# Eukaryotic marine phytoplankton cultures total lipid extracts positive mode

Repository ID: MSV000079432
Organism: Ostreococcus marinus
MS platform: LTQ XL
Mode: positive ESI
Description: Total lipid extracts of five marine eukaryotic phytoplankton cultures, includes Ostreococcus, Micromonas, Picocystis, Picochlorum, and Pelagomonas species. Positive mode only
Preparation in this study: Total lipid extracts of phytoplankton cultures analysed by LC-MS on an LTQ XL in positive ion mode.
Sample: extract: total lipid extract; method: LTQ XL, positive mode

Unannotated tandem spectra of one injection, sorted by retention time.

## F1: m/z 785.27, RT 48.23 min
249.1659(79) 553.3094(1000) 554.3465(116) 585.3339(334) 586.2870(44)

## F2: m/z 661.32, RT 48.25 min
201.0606(99) 213.1652(76) 305.2806(25) 443.2602(35) 459.2881(49) 460.4392(172) 461.3038(1000) 462.3276(157) 598.2367(21) 599.2628(23)

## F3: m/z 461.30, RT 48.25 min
139.0911(150) 147.0678(86) 157.0725(134) 161.0726(60) 171.1113(79) 185.0500(67) 186.9007(62) 213.0284(1000) 231.0890(300) 305.1523(188)

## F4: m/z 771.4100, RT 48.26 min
249.1387(73) 323.1754(43) 553.2797(1000) 554.3851(270) 571.3038(106) 572.4097(25) 634.6891(21) 702.5671(28) 753.4278(30)

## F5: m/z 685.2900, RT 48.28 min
200.9455(208) 341.0025(403) 355.0005(217) 429.0031(1000) 430.0179(369) 467.1786(868) 468.4076(191) 485.2670(354) 622.2582(505) 623.2781(303)

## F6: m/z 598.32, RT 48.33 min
236.1777(47) 249.0565(86) 332.1979(419) 333.2806(91) 350.1694(467) 351.2763(87) 466.2840(473) 467.3605(87) 484.2375(1000) 485.2866(206)

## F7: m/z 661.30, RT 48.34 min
201.0400(88) 213.1800(79) 459.2718(30) 460.2706(104) 461.2822(1000) 462.3777(153) 524.5645(22) 546.9000(25) 598.3328(25)

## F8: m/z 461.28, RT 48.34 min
139.1214(260) 145.1366(68) 147.1376(84) 157.0914(109) 171.1059(91) 189.1310(74) 213.0783(1000) 229.1459(70) 231.1678(337) 305.2135(212)

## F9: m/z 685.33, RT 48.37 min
341.0552(393) 355.1094(198) 428.9598(1000) 430.0009(301) 430.9958(158) 467.2713(836) 468.3285(178) 485.2211(347) 622.2114(440) 623.2809(274)

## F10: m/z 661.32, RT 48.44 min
200.9431(107) 213.0496(72) 231.0919(27) 305.1929(27) 443.2919(20) 459.4263(37) 460.4418(123) 461.3112(1000) 462.4020(160) 598.3137(21)

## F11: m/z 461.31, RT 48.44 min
139.0964(199) 147.0567(66) 156.9892(120) 171.1266(85) 187.1456(68) 213.0718(1000) 214.1590(78) 229.1148(69) 231.1780(352) 305.1683(281)

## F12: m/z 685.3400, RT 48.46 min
200.9787(185) 333.3002(151) 340.9800(407) 429.0482(1000) 430.0002(329) 467.2742(908) 468.3610(195) 485.2354(383) 622.2618(526) 623.2781(231)

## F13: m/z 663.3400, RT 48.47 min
200.9565(113) 213.1041(67) 461.3382(361) 462.3257(823) 463.3292(424) 464.3067(65) 551.2609(459) 594.7026(44) 607.2974(1000) 608.3696(62)

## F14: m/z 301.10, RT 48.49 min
170.9692(875) 172.0297(104) 188.9996(1000) 189.9918(82)

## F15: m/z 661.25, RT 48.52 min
201.0090(109) 213.0780(73) 231.1610(27) 443.2955(34) 459.3796(53) 460.5286(142) 461.2889(1000) 462.2939(89) 546.8051(22) 598.3867(23)

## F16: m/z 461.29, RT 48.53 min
139.1113(232) 147.0497(69) 157.0561(145) 171.1120(97) 187.1356(42) 189.0347(76) 213.0424(1000) 231.1527(224) 305.1677(259) 443.3465(52)

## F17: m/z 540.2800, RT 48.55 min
370.1934(761) 371.3019(143) 388.1932(628) 389.1765(130) 404.7990(75) 470.7311(66) 472.7103(139) 496.3260(87) 522.2742(1000) 523.3566(298)

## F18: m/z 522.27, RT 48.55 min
249.1136(147) 257.9697(60) 352.2306(557) 353.3239(154) 370.2708(1000) 371.1490(213) 388.2607(950) 389.2422(142) 504.2877(683) 505.4144(346)

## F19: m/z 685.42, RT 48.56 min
341.0378(466) 342.0493(169) 355.0352(230) 428.9995(1000) 430.0158(355) 431.0781(185) 467.2823(788) 485.2240(350) 622.2895(593) 623.2805(248)

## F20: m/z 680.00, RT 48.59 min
413.2078(137) 542.6161(211) 544.6746(143) 610.7366(242) 612.6597(194) 617.2911(110) 623.3191(160) 661.2388(292) 662.2737(133) 663.4301(1000)

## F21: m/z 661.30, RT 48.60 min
200.9781(96) 213.0607(75) 231.2278(26) 305.2640(23) 443.3837(25) 459.4648(40) 460.4713(103) 461.3198(1000) 462.4105(162) 546.9844(32)

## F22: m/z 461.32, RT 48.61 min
139.1259(158) 157.0781(132) 171.1349(94) 185.1257(81) 189.1367(89) 213.0670(1000) 229.1848(68) 231.1247(237) 305.2404(212) 443.3828(68)

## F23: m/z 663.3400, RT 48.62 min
200.9975(83) 213.1847(58) 461.2276(287) 462.2856(822) 463.3299(319) 464.4286(60) 495.2755(48) 551.2410(357) 607.2683(1000) 608.2686(45)

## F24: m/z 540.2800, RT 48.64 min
267.1313(60) 370.1851(770) 371.2793(141) 388.2056(665) 389.2692(91) 404.7368(56) 472.6900(65) 504.3051(61) 522.2811(1000) 523.3599(380)

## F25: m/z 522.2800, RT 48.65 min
249.1595(97) 352.2819(454) 353.2141(112) 370.1774(1000) 371.1886(177) 388.2502(615) 389.2660(74) 459.3355(68) 504.2328(497) 505.3358(117)

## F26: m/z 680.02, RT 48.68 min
542.7079(166) 544.5132(125) 610.6874(199) 612.6675(139) 617.5229(105) 632.6946(84) 634.7610(77) 661.4836(169) 662.7050(287) 663.4377(1000)

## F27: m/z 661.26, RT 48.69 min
201.0453(104) 213.0683(67) 443.2730(25) 459.2499(36) 460.2870(109) 461.3121(1000) 462.3094(114) 546.7356(31) 598.5302(21)

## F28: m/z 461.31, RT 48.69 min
131.1216(42) 139.1334(179) 157.0006(122) 171.0109(85) 189.2310(57) 213.1830(1000) 231.1614(242) 305.1522(231) 387.2058(53) 443.4149(63)

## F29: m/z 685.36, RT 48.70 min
200.9619(150) 340.9595(419) 355.1147(147) 428.9630(1000) 429.9974(322) 430.9587(155) 467.3148(467) 485.2707(303) 622.3159(325) 623.3967(156)

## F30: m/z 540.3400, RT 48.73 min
267.1666(53) 370.1868(770) 371.3064(133) 388.2556(663) 389.2379(95) 472.7902(52) 496.3149(50) 504.2722(42) 522.2574(1000) 523.3237(311)

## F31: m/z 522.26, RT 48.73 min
236.2144(70) 249.1595(105) 352.2683(361) 353.3369(91) 370.2126(1000) 371.2507(194) 388.2495(688) 389.2119(158) 504.3038(660) 505.3162(250)

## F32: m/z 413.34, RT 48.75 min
170.9211(103) 188.9843(97) 301.0657(1000) 302.1218(155) 344.7344(48)

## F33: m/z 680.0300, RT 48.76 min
413.1873(98) 542.7222(115) 544.6531(99) 610.7012(123) 611.9115(76) 612.8008(77) 617.3678(100) 619.5049(70) 661.2830(131) 663.1992(1000)

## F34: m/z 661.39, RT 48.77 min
200.9713(122) 213.1781(78) 305.2361(33) 443.4039(39) 459.3890(47) 460.4822(162) 461.3004(1000) 462.3039(214) 546.6876(47) 643.6549(31)

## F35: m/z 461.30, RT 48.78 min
139.0635(191) 147.0824(63) 157.0483(101) 170.8229(65) 188.8460(70) 213.1193(1000) 214.1414(82) 231.0848(280) 305.2459(231) 369.2441(83)

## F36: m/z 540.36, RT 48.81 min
267.0840(56) 352.2118(40) 370.1893(722) 371.2017(118) 388.2103(629) 389.2834(97) 472.8511(37) 504.3102(53) 522.2682(1000) 523.3571(299)

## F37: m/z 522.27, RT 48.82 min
249.0527(118) 267.1875(65) 352.1667(392) 353.1677(91) 370.2047(1000) 371.3379(148) 388.2055(509) 389.2787(67) 504.2456(648) 505.3287(131)

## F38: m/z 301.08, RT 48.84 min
170.9635(1000) 171.8938(51) 188.9281(902) 190.0631(132)

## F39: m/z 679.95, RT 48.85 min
413.3181(156) 542.6341(188) 544.7887(203) 610.7805(316) 612.8013(145) 617.3716(173) 632.9312(179) 661.5026(207) 662.4296(191) 663.3051(1000)

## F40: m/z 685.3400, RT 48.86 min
341.0367(382) 342.1174(148) 355.1133(188) 428.9844(1000) 429.9595(361) 431.1073(177) 467.3555(463) 485.2374(161) 622.3351(267) 623.3004(170)

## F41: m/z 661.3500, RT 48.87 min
200.9755(112) 213.0768(63) 231.1744(27) 443.3778(34) 459.2960(45) 460.2570(103) 461.2742(1000) 462.2704(232) 546.9377(39) 652.0147(34)

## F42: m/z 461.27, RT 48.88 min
139.0825(182) 146.9756(58) 157.0531(133) 171.0984(97) 187.0912(51) 189.1472(67) 213.1710(1000) 214.1019(50) 231.0677(210) 305.2994(230)

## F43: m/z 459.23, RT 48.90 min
146.9125(260) 155.0546(1000) 157.0876(272) 171.1463(267) 199.2542(277) 201.1590(264) 211.1840(373) 213.1555(296) 229.1118(723) 251.1550(568)

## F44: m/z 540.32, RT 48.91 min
267.1124(42) 352.1611(48) 370.2146(728) 371.2227(155) 388.2100(630) 389.2480(124) 472.7790(44) 504.2829(49) 522.2719(1000) 523.3632(290)

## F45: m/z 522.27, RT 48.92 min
236.2000(38) 249.1030(104) 352.1565(374) 353.1617(81) 370.1760(1000) 371.2716(150) 388.3073(482) 389.1517(93) 504.2635(624) 505.3256(248)

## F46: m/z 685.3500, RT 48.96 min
340.9776(449) 341.9514(129) 355.0215(165) 428.9714(1000) 429.9750(375) 431.0854(180) 467.3354(312) 485.2659(134) 622.2985(214) 667.1133(103)

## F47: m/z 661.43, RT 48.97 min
201.0208(111) 213.0591(62) 443.2957(50) 459.2454(47) 460.3569(155) 461.3371(1000) 462.3301(217) 524.6332(34) 546.6741(31) 642.8395(39)

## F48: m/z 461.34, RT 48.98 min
139.1133(270) 147.1520(77) 157.0919(96) 171.0590(71) 213.0692(1000) 229.1552(77) 231.1430(255) 305.2154(149) 369.2057(109) 443.4532(56)

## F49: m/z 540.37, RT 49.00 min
267.1223(56) 339.2889(38) 352.1455(60) 370.2166(809) 371.2476(161) 388.2175(624) 389.1882(103) 504.2747(52) 522.3109(1000) 523.2817(322)

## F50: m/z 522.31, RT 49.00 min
200.0320(37) 249.2477(84) 352.2971(305) 353.3059(40) 370.1872(1000) 371.2782(208) 388.2735(475) 389.2718(149) 504.3997(535) 505.3725(97)

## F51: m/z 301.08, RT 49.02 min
152.8991(60) 170.9120(750) 172.0033(103) 188.9270(1000) 189.8692(57)

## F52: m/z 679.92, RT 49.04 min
413.2527(269) 542.8023(323) 610.6208(477) 612.7936(518) 617.2863(583) 632.7850(334) 634.3559(317) 661.4666(274) 662.7326(680) 663.5072(1000)

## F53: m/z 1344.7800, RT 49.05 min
663.4788(420) 664.3791(328) 1204.9353(281) 1308.4004(586) 1311.9343(605) 1318.2346(497) 1320.3708(1000) 1326.5657(523) 1327.2864(482) 1332.2045(260)

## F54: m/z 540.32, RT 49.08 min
200.0729(35) 267.1595(47) 352.2291(63) 370.1638(771) 371.2883(122) 388.2279(683) 389.1717(113) 504.2629(51) 522.2728(1000) 523.2602(307)

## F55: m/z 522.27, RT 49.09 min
249.1364(148) 267.1331(72) 352.2231(353) 353.1782(65) 370.2020(1000) 371.2990(201) 388.2061(720) 389.2251(130) 504.4078(520) 505.3513(210)

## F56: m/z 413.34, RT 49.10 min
170.8755(76) 189.0632(118) 301.0974(1000) 302.0779(158) 344.8267(40) 352.9498(21)

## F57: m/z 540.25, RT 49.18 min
267.1588(57) 352.2200(62) 370.1682(731) 371.2950(132) 388.2286(619) 389.1849(109) 470.7587(42) 472.8303(39) 522.2681(1000) 523.2860(298)

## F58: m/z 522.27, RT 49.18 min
249.1467(127) 267.1432(43) 352.1723(562) 353.2921(125) 370.1528(1000) 371.2588(169) 388.1949(627) 389.2360(94) 504.2858(600) 505.3026(210)

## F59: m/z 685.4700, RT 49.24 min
266.9708(81) 340.9752(457) 342.0925(114) 355.0504(166) 428.9724(1000) 429.9927(326) 431.0599(181) 467.2590(117) 485.4318(84) 622.2707(163)

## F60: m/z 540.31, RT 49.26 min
267.1361(52) 352.2338(45) 370.2063(769) 371.2208(141) 388.2091(636) 389.2748(99) 472.8494(63) 504.2932(47) 522.2590(1000) 523.3389(315)

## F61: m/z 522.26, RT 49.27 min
200.1332(102) 249.0498(129) 352.2946(474) 353.3045(64) 370.2446(1000) 371.2715(263) 388.2997(743) 389.2700(139) 504.2765(600) 505.2375(162)

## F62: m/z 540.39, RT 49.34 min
352.2009(46) 370.2197(743) 371.3198(142) 388.2289(636) 389.2439(132) 404.8253(56) 472.7094(61) 504.1922(84) 522.3063(1000) 523.3130(329)

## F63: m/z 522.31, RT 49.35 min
236.1641(64) 249.2101(88) 352.3010(380) 353.2973(140) 370.1931(1000) 371.2677(203) 388.1393(571) 389.2518(177) 504.2709(541) 505.3110(270)

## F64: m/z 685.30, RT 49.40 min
341.0110(516) 342.0802(116) 355.0756(191) 356.0922(75) 429.0416(1000) 430.0459(333) 431.0328(146) 467.4230(143) 622.2145(77) 623.2730(65)

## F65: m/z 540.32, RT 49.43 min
341.1857(58) 352.3295(56) 370.1761(739) 371.2621(146) 388.2509(632) 389.2930(142) 404.7513(72) 472.6981(105) 522.2143(1000) 523.3442(359)

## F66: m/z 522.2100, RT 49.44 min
249.1456(153) 352.2064(388) 353.2688(87) 370.1978(1000) 371.2900(228) 388.1782(753) 389.2393(144) 459.2420(99) 504.3352(676) 505.2918(180)

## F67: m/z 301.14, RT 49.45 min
170.9201(956) 171.8983(85) 188.9394(1000) 189.9899(139)

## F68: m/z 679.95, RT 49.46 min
542.7370(196) 544.7394(116) 610.7386(135) 612.7963(108) 617.2907(306) 618.2864(165) 632.6152(93) 661.3416(217) 662.4162(139) 663.3521(1000)

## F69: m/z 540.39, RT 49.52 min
339.3562(82) 370.2064(794) 371.2328(157) 388.2219(543) 389.2708(125) 402.7720(75) 404.8438(66) 472.8027(121) 522.2202(1000) 523.2941(240)

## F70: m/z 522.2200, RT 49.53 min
235.9743(58) 249.1981(64) 352.2817(302) 370.2821(1000) 371.3174(207) 388.2204(539) 389.3230(93) 459.3474(49) 504.3397(446) 505.2066(57)

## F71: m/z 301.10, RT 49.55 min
153.1709(35) 170.9983(977) 188.8972(1000) 189.9664(109)

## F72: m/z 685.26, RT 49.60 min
340.9872(403) 342.0007(90) 343.0626(58) 355.0213(139) 356.0318(59) 429.0203(1000) 430.0513(295) 431.0411(155) 467.2983(81) 616.8411(73)

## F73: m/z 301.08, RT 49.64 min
170.9848(828) 171.9135(70) 188.9360(1000) 189.9286(160)

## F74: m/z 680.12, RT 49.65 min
476.5102(45) 542.6375(68) 544.6725(69) 610.7228(103) 612.8165(120) 617.2368(144) 618.2721(61) 632.6734(59) 661.3603(118) 663.2838(1000)

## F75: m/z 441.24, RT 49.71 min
315.1440(1000) 324.8179(82) 326.8640(91) 372.8631(327) 380.8509(170) 382.9648(164) 384.0566(262) 394.9764(111) 422.3621(105) 423.1688(223)

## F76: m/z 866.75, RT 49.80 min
633.4145(297) 665.5210(373) 726.4924(291) 798.4744(415) 802.7578(427) 819.3250(352) 820.6429(312) 847.5737(549) 848.4481(1000) 849.4691(272)

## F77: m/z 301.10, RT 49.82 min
171.0054(1000) 171.9558(108) 188.9841(966) 190.0305(48)

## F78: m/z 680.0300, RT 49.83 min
413.3143(70) 542.7352(67) 544.6889(98) 610.6664(138) 611.6976(82) 612.7089(162) 617.1990(118) 622.8782(52) 661.3870(209) 663.2571(1000)

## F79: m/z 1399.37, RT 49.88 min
916.6957(614) 1177.4482(498) 1258.4297(615) 1334.2080(308) 1334.9319(1000) 1338.8293(314) 1352.9152(648) 1353.7876(695) 1369.9818(838) 1391.5145(426)

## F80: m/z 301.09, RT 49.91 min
170.9680(1000) 172.0733(98) 188.9823(973) 189.9660(113)

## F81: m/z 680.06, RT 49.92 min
413.3546(67) 542.7797(78) 544.7414(79) 610.6348(139) 611.7606(66) 612.6979(92) 617.2026(182) 661.3024(274) 662.7139(343) 663.4008(1000)

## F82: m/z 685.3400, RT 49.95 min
267.0490(60) 340.9517(473) 342.1070(124) 343.1157(79) 355.0234(208) 429.0087(1000) 429.9990(362) 431.1010(145) 548.8453(90) 616.8176(67)

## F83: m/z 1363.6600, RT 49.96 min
1122.6378(268) 1255.1179(404) 1282.1940(284) 1312.6963(1000) 1329.4460(420) 1338.3406(698) 1342.0806(355) 1344.6570(280) 1347.8040(252) 1351.2841(499)

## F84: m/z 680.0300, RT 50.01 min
542.7426(75) 544.6465(50) 610.6030(148) 611.7411(47) 612.7959(86) 617.2949(79) 622.8560(49) 632.9105(49) 661.3160(178) 663.2471(1000)

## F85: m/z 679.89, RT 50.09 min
479.3096(148) 542.7101(208) 610.6475(320) 612.7033(289) 617.1884(287) 632.5510(123) 660.1919(151) 661.1829(417) 662.2734(246) 663.3491(1000)

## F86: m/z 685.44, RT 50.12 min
340.9673(409) 341.9899(116) 343.0399(93) 355.1309(243) 428.9712(1000) 429.9766(333) 430.9996(170) 548.8403(67) 616.6151(91) 666.5473(59)

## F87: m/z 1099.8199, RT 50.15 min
931.7123(403) 962.1324(621) 1015.6909(484) 1030.4236(1000) 1052.2272(603) 1053.1893(468) 1057.6605(381) 1064.8135(392) 1078.2859(750) 1080.0173(745)

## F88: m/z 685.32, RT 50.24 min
341.0620(371) 342.1227(148) 355.1066(201) 356.0308(96) 357.1332(66) 429.0146(1000) 429.9912(405) 431.0543(203) 616.7197(99) 674.8488(87)

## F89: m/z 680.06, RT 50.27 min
413.2855(51) 542.6602(52) 544.7197(79) 610.7780(94) 612.7817(106) 632.7224(57) 660.8209(65) 661.4620(112) 662.2676(55) 663.3000(1000)

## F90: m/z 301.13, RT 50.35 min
153.0727(25) 170.9814(837) 171.9688(73) 189.0108(1000) 189.9945(146)

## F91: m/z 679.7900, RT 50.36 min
413.2925(393) 542.6537(484) 544.7181(413) 610.7642(671) 612.7321(432) 617.3280(510) 632.5891(391) 661.1412(1000) 662.3903(369) 663.3527(606)

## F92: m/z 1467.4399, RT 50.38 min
853.7738(85) 1306.3633(247) 1359.2336(1000) 1397.6996(361) 1414.7197(261) 1420.4285(171) 1435.3340(152) 1440.5192(469) 1441.5138(570) 1447.9469(97)

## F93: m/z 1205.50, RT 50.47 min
813.6541(788) 814.6258(684) 963.7780(568) 1058.0604(681) 1067.9041(790) 1070.2527(586) 1136.7856(877) 1146.1262(1000) 1148.1697(719) 1151.7405(638)

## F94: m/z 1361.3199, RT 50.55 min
1149.7140(243) 1183.6754(262) 1298.5469(1000) 1314.6575(366) 1325.9919(688) 1330.7791(321) 1338.3867(329) 1342.6064(215) 1343.8558(297) 1348.1060(598)

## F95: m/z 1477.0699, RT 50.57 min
1262.6245(158) 1331.3656(168) 1333.9130(94) 1339.4865(102) 1345.9519(104) 1356.5835(148) 1440.9259(132) 1447.1525(1000) 1451.8981(273) 1457.5339(207)

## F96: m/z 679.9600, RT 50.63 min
542.5588(182) 544.6011(133) 610.6779(186) 611.8518(128) 617.3394(129) 620.5823(139) 632.5141(103) 661.3084(354) 662.3708(189) 663.3599(1000)

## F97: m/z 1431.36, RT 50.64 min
1293.9796(646) 1315.4275(468) 1319.3837(730) 1367.2454(588) 1385.6587(529) 1395.4274(638) 1397.4344(461) 1406.6268(511) 1408.6927(1000) 1412.5842(546)

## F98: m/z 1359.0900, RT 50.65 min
1215.8470(187) 1230.8662(494) 1289.1698(250) 1309.5731(797) 1318.2274(215) 1326.1080(540) 1333.7695(1000) 1339.6864(193) 1343.3606(303) 1345.0554(479)

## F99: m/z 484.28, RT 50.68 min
144.0992(145) 185.0557(205) 203.0818(142) 213.1677(116) 221.0464(102) 231.1512(104) 236.1009(1000) 249.1307(753) 466.2397(733) 467.2618(145)

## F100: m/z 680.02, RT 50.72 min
413.2238(51) 542.7062(111) 544.8667(71) 607.2626(47) 610.6912(98) 612.7765(104) 633.6434(57) 661.3618(221) 662.6197(151) 663.4072(1000)

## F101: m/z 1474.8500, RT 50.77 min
783.1565(228) 1350.0398(334) 1391.7388(1000) 1404.8367(247) 1434.8774(727) 1438.3082(250) 1439.6202(277) 1456.1310(238) 1457.0845(407) 1466.5753(496)

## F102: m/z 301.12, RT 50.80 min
152.9613(23) 170.9886(901) 171.9291(22) 189.0083(1000) 189.9307(118)

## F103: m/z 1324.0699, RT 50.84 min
1052.7333(153) 1249.5400(286) 1250.6241(144) 1276.0181(146) 1297.6799(334) 1300.7836(172) 1305.2656(191) 1306.1326(132) 1309.3390(1000) 1311.0731(271)

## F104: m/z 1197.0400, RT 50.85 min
619.7601(456) 729.0203(470) 785.3356(684) 786.0726(573) 842.0964(462) 1127.5188(663) 1146.4319(1000) 1168.7098(823) 1173.1824(422) 1178.0552(865)

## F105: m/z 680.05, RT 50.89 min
413.3503(65) 542.6033(125) 544.7646(94) 552.7006(55) 610.6431(152) 611.6709(59) 633.8563(52) 634.6401(59) 661.3729(193) 663.2402(1000)

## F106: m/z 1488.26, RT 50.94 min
1189.7522(184) 1326.5485(142) 1329.9930(124) 1421.8730(167) 1441.2045(130) 1445.0031(1000) 1451.8226(130) 1453.2283(457) 1463.4835(375) 1464.6780(178)

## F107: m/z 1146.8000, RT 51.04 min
986.8169(951) 1087.6526(815) 1101.1323(732) 1111.0725(602) 1112.0623(499) 1114.9443(1000) 1117.7805(792) 1123.7133(544) 1125.4510(578) 1128.1053(588)

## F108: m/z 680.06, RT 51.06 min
413.2224(35) 542.6458(91) 544.6925(57) 564.8003(27) 610.6890(84) 612.6806(110) 617.1962(35) 622.8029(41) 661.3367(103) 663.2890(1000)

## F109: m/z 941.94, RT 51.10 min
872.5914(1000) 873.9479(706) 874.6732(618) 879.5585(534) 895.5440(449) 917.1666(894) 918.0835(535) 919.0151(427) 923.2761(637) 924.6518(474)

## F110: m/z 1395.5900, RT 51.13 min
1027.3224(193) 1250.1559(175) 1258.1145(183) 1324.8121(219) 1326.2295(186) 1346.9038(1000) 1361.1731(228) 1362.7632(196) 1368.5212(189) 1373.5503(247)

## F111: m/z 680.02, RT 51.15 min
413.2800(60) 542.7347(113) 544.7708(69) 552.5629(47) 610.8134(69) 611.8691(47) 612.6445(81) 656.6976(47) 661.3650(102) 663.1877(1000)

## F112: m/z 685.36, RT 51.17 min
266.9237(97) 341.0001(478) 342.0114(218) 343.0576(96) 355.0123(242) 356.0440(58) 428.9952(1000) 430.0106(463) 431.1059(208) 666.7049(56)

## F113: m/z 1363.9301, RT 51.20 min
1296.4346(190) 1325.6141(151) 1327.4246(192) 1329.2175(499) 1335.5735(226) 1337.9250(178) 1340.2898(1000) 1341.4282(148) 1346.6902(166) 1350.1389(186)

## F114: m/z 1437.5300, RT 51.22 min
1192.3269(236) 1280.6843(131) 1300.4352(116) 1312.8372(1000) 1371.0234(264) 1383.1725(126) 1386.8340(169) 1405.7017(167) 1417.7363(151) 1418.7900(184)

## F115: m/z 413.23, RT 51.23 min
170.9276(85) 188.9111(111) 301.0538(1000) 302.1620(156) 344.8820(33)

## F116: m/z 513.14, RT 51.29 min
313.2401(760) 314.2367(28) 433.2394(1000) 434.2737(49) 444.7372(32) 495.1738(255) 496.4450(28)

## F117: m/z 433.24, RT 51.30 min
138.8676(1000) 148.8648(27) 177.0319(990) 194.9406(331) 239.0502(23) 295.0709(90)

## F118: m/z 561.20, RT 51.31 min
194.9830(298) 212.9984(125) 269.2539(378) 287.2169(88) 361.1719(1000) 362.3036(115) 481.2927(994) 482.2722(108) 499.2485(377) 543.1254(609)
